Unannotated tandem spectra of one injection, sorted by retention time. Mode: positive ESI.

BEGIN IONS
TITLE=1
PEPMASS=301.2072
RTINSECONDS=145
87.0466 26
89.0601 380
90.0657 12
121.0994 10
133.0583 10
133.0856 347
134.0890 53
177.1113 183
178.1210 22
182.0819 11
182.1689 10
195.1242 39
215.9395 11
221.1352 17
237.0453 15
239.1452 54
281.1818 14
283.1750 999
284.1793 96
285.1884 15
286.0916 12
END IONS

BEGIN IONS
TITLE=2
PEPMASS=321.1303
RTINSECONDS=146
121.0804 12
175.1128 15
180.0520 11
201.1015 11
208.0640 10
251.0877 14
251.2023 11
261.1310 50
319.1362 999
321.1300 118
END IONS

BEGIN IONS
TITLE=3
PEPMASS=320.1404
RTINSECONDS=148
84.0804 56
107.0537 82
109.0813 54
206.9281 41
228.9756 48
230.9652 84
233.0345 48
238.0527 87
252.0670 69
255.0475 71
261.1324 999
265.1195 54
295.0428 69
306.0721 69
315.1584 66
320.1407 821
END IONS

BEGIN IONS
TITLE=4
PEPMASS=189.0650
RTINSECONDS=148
125.9631 46
132.1020 64
135.9669 86
144.0485 53
161.0739 55
165.0587 75
171.0540 151
172.0547 57
189.0655 999
END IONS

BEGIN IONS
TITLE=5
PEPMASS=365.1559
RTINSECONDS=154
84.0812 84
89.0606 62
101.0599 35
136.0747 24
171.1360 24
177.1129 48
182.0447 26
183.0840 30
195.1348 33
227.1443 26
246.1414 23
268.0583 34
268.1017 22
276.9991 28
277.1237 44
283.0555 22
304.0130 28
305.1622 103
317.0788 24
319.1375 46
327.2048 73
330.1448 26
330.2178 22
342.0169 26
360.2379 32
363.1617 999
363.2788 73
365.1557 710
END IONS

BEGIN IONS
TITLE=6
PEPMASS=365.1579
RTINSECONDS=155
84.0820 37
133.0869 19
260.9701 10
263.1798 25
305.1560 79
306.1607 29
327.1948 24
363.1624 999
365.1583 294
END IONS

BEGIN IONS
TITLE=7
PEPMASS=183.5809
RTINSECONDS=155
97.9668 68
101.9923 78
113.9620 63
115.9775 75
126.0407 278
139.0511 412
141.9568 208
143.9772 68
145.0251 60
146.0430 90
161.0655 999
162.0134 53
163.0329 105
166.0469 65
181.0399 45
END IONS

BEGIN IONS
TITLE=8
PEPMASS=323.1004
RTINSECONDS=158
125.0744 58
149.0149 64
163.0860 51
175.0854 64
177.0446 54
181.0977 73
185.0919 88
190.0851 82
195.1050 76
206.9355 67
220.1018 73
254.0387 58
266.1080 115
277.0647 58
281.0330 61
284.1392 51
287.8630 88
293.1633 70
300.0336 67
301.7346 67
306.2113 88
321.2102 73
323.1044 999
END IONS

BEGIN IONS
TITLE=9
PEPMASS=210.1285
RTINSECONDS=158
151.0652 52
152.0899 61
163.0902 54
164.0952 56
168.0381 67
174.0254 74
184.1242 52
191.0199 50
200.0592 96
205.0975 35
210.1284 999
END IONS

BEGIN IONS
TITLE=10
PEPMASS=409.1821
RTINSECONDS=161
85.0840 19
124.0194 23
155.0201 20
184.0403 22
204.0942 15
218.1514 14
230.1369 16
247.1565 39
261.0052 20
264.1821 27
269.9746 24
275.1115 22
288.2803 20
319.1372 27
320.0838 20
323.1963 37
325.0674 16
349.1815 118
351.1878 22
363.1437 18
388.0899 17
389.2468 25
391.1948 16
404.7938 19
407.1070 28
407.1875 878
407.2360 124
409.1831 999
END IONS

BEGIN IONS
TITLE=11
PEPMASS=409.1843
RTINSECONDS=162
84.0820 23
246.1466 11
349.1809 79
350.1897 13
407.1885 999
407.2375 29
409.1841 169
END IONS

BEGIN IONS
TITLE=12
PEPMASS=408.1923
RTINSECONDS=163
84.0816 353
85.0842 41
136.9757 27
227.1353 35
230.1460 29
234.0233 31
246.1494 110
247.1473 41
263.1725 48
287.9037 26
317.2083 29
349.1827 335
350.1838 34
351.1874 33
360.2243 33
371.2290 34
376.0401 26
389.9983 26
393.8172 29
405.0279 26
406.2325 697
408.1918 999
END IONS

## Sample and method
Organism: Homo sapiens
MS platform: maXis
Study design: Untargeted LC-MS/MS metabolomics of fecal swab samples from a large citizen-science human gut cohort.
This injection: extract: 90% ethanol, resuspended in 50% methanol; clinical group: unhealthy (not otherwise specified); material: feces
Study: AmericanGut3K dataset
MassIVE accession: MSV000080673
